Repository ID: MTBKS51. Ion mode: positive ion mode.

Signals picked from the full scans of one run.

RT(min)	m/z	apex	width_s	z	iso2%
7.09	169.985	4.2e1	21	-	-
7.09	102.017	5.4e1	57	-	-
7.11	182.991	3.7e1	5	-	-
7.16	158.008	1.2e2	188	-	-
7.19	163.045	3.9e1	11	-	-
7.22	111.989	4.6e1	7	-	-
7.31	171.999	3.9e1	29	-	-
7.40	102.020	4.9e1	6	-	-
7.41	182.984	4.5e1	7	-	-
7.42	130.013	8.5e1	336	-	-
7.54	169.985	3.7e1	53	-	-
7.71	186.963	1.2e2	50	-	-
7.74	111.987	3.9e1	4	-	-
7.81	102.018	6.0e1	24	-	-
7.92	141.965	9.3e1	102	-	-
7.97	154.994	7.0e1	60	-	-
7.99	128.956	1.0e2	200	-	-
7.99	482.226	8.0e1	9	-	-
7.99	518.116	5.9e1	6	-	-
7.99	335.062	4.8e1	9	-	-
8.00	111.988	4.7e1	27	-	-
8.11	159.972	4.5e1	7	-	-
8.13	102.020	5.4e1	8	-	-
8.19	141.964	7.2e1	6	-	-
8.21	228.203	8.4e1	8	1	-
8.24	154.995	5.5e1	5	-	-
8.29	228.204	6.6e1	6	-	-
8.31	158.009	1.2e2	119	-	-
8.34	182.984	4.9e1	7	-	-
8.35	171.998	3.8e1	8	-	-
8.35	111.990	4.7e1	7	-	-
8.37	186.963	1.3e2	50	-	-
8.39	228.201	4.8e1	6	-	-
8.43	130.972	1.4e2	315	1	-
8.45	182.982	5.3e1	5	-	-
8.46	111.987	4.7e1	2	-	-
8.52	111.986	4.8e1	6	-	-
8.59	154.995	6.6e1	23	-	-
8.72	186.965	1.1e2	6	-	-
8.73	182.982	5.0e1	3	-	-
8.75	111.988	4.3e1	22	-	-
8.80	102.018	4.6e1	44	-	-
8.81	182.984	5.3e1	6	-	-
8.86	130.015	8.0e1	8	-	-
8.87	182.978	5.1e1	12	-	-
8.90	159.973	3.9e1	28	-	-
8.95	466.225	6.9e1	8	1	-
8.95	791.375	3.7e1	6	1	-
8.96	404.209	1.6e2	7	-	-
8.96	474.250	1.1e2	4	-	-
8.96	486.099	6.5e1	5	-	-
8.96	154.995	6.1e1	8	-	-
8.96	409.167	6.0e1	5	-	-
8.96	105.074	1.3e2	8	-	-
8.96	267.129	8.1e1	7	1	-
8.96	121.070	7.3e1	12	-	-
8.96	790.386	6.9e1	7	-	-
8.96	425.139	5.5e1	7	-	-
8.96	281.108	4.7e1	7	-	-
8.96	487.108	4.4e1	7	-	-
8.96	405.219	4.2e1	3	-	-
8.97	369.181	4.5e1	5	-	-
8.98	432.242	7.9e1	8	-	-
8.99	159.975	4.5e1	10	-	-
9.00	409.160	4.9e1	5	-	-
9.05	267.131	4.9e1	7	-	-
9.05	169.984	3.8e1	21	-	-
9.07	111.987	4.9e1	13	-	-
9.08	409.170	4.2e1	7	-	-
9.10	154.996	6.1e1	8	-	-
9.12	154.992	6.3e1	5	-	-
9.14	432.244	6.2e1	17	-	-
9.17	102.017	3.9e1	28	-	-
9.18	182.983	5.4e1	8	-	-
9.19	169.982	3.7e1	8	-	-
9.20	141.965	9.5e1	82	-	-
9.20	182.988	5.0e1	5	-	-
9.26	409.168	3.7e1	11	-	-
9.28	186.964	1.3e2	51	-	-
9.28	288.297	3.9e1	5	-	-
9.32	267.129	3.9e1	12	-	-
9.34	242.291	1.1e2	30	1	-
9.45	184.992	4.4e1	6	-	-
9.45	139.993	4.2e1	4	-	-
9.47	186.964	1.2e2	80	-	-
9.47	110.022	7.7e1	448	-	-
9.47	182.987	4.9e1	7	-	-
9.50	111.988	4.2e1	23	-	-
9.53	100.512	4.1e1	75	-	-
9.64	141.965	8.7e1	31	-	-
9.64	184.993	4.7e1	7	-	-
9.68	154.993	6.4e1	14	-	-
9.70	149.957	4.0e1	14	-	-
9.84	111.989	3.8e1	21	-	-
9.87	184.989	4.8e1	8	-	-
9.95	191.189	4.1e1	3	-	-
9.99	346.304	8.8e1	6	-	-
10.02	184.991	4.1e1	4	-	-
10.04	135.123	6.5e1	10	-	-
10.05	182.981	5.9e1	14	-	-
10.06	154.996	5.9e1	20	-	-
10.07	346.300	1.2e2	14	-	-
10.07	191.186	6.4e1	27	-	-
10.07	297.250	4.9e1	7	1	-
10.08	297.246	4.3e1	11	-	-
10.12	337.243	5.3e1	17	-	-
10.14	376.307	6.2e1	8	-	-
10.15	158.008	1.0e2	15	-	-
10.15	381.272	4.3e1	4	-	-
10.16	390.328	1.0e2	5	-	-
10.20	381.267	5.4e1	11	-	-
10.21	376.313	6.7e1	4	-	-
10.21	111.988	3.8e1	20	-	-
10.26	346.301	8.6e1	17	-	-
10.27	158.011	9.1e1	5	-	-
10.30	128.958	7.1e1	6	-	-
10.33	128.956	6.8e1	47	-	-
10.37	182.983	5.2e1	7	-	-
10.38	135.122	4.7e1	8	-	-
10.38	354.285	4.1e1	5	-	-
10.38	354.289	5.0e1	22	-	-
10.39	141.965	7.7e1	21	-	-
10.42	158.008	1.1e2	91	-	-
10.45	154.996	5.2e1	16	-	-
10.61	184.990	4.4e1	12	-	-
10.70	354.295	4.6e1	4	-	-
10.78	154.996	4.7e1	5	-	-
10.79	354.292	4.6e1	6	1	-
10.87	184.987	4.3e1	6	-	-
10.91	154.991	4.8e1	4	-	-
10.93	184.993	4.4e1	6	-	-
10.93	149.963	3.8e1	5	-	-
11.03	128.958	4.6e1	7	-	-
11.04	141.964	8.3e1	52	-	-
11.04	130.013	7.0e1	129	-	-
11.05	184.992	4.9e1	5	-	-
11.08	149.958	3.9e1	35	-	-
11.15	154.990	5.5e1	6	-	-
11.15	128.957	5.6e1	58	-	-
11.17	184.993	5.0e1	7	-	-
11.24	154.994	5.6e1	5	-	-
11.37	141.965	7.8e1	19	-	-
11.38	335.281	3.7e1	3	-	-
11.40	154.993	5.2e1	10	-	-
11.53	186.967	8.6e1	9	-	-
11.54	182.986	5.0e1	3	-	-
11.60	184.992	6.9e1	13	-	-
11.69	186.964	7.5e1	8	-	-
11.71	154.995	5.4e1	9	-	-
11.75	154.991	4.7e1	4	-	-
11.76	186.967	7.9e1	2	-	-
11.80	130.014	5.8e1	11	-	-
11.82	184.991	6.7e1	19	-	-
11.82	616.475	4.1e1	4	-	-
11.83	572.440	6.7e1	8	-	-
11.86	396.336	5.8e1	7	-	-
11.89	141.966	7.4e1	28	-	-
11.89	182.981	6.1e1	3	-	-
11.90	379.306	4.8e1	5	-	-
11.90	149.959	4.5e1	17	-	-
11.94	366.325	6.3e1	11	1	-
11.95	396.339	6.7e1	6	-	-
11.96	396.333	6.3e1	6	-	-
11.97	423.337	4.8e1	11	-	-
11.97	154.997	4.0e1	5	-	-
11.98	542.427	4.8e1	5	-	-
12.01	441.362	4.6e1	11	-	-
12.02	182.980	5.5e1	6	-	-
12.02	379.307	5.6e1	3	-	-
12.06	186.968	8.4e1	22	-	-
12.06	158.008	8.4e1	71	-	-
12.06	143.966	3.8e1	36	-	-
12.08	401.294	4.5e1	4	-	-
12.09	184.990	7.4e1	11	-	-
12.10	660.487	4.6e1	7	-	-
12.13	498.404	7.1e1	30	-	-
12.13	616.466	5.8e1	24	-	-
12.14	154.994	4.3e1	5	-	-
12.16	366.327	6.9e1	10	-	-
12.17	542.424	5.3e1	4	-	-
12.18	528.412	1.4e2	28	-	-
12.18	454.379	8.6e1	24	-	-
12.18	423.338	5.2e1	17	-	-
12.18	401.291	4.5e1	10	-	-
12.18	424.363	4.1e1	7	-	-
12.19	572.441	1.0e2	16	1	14
12.19	485.395	5.1e1	4	-	-
12.20	586.458	3.8e1	15	-	-
12.21	529.415	5.1e1	8	-	-
12.22	440.362	1.6e2	32	-	-
12.22	396.339	9.0e1	19	-	-
12.22	101.077	3.9e1	4	-	-
12.23	467.363	4.0e1	4	-	-
12.24	484.387	1.8e2	23	1	-
12.24	410.348	8.5e1	5	-	-
12.24	441.370	4.1e1	5	-	-
12.25	143.968	4.6e1	7	-	-
12.25	441.360	4.6e1	11	-	-
12.27	182.978	6.2e1	4	-	-
12.27	380.334	3.7e1	4	1	-
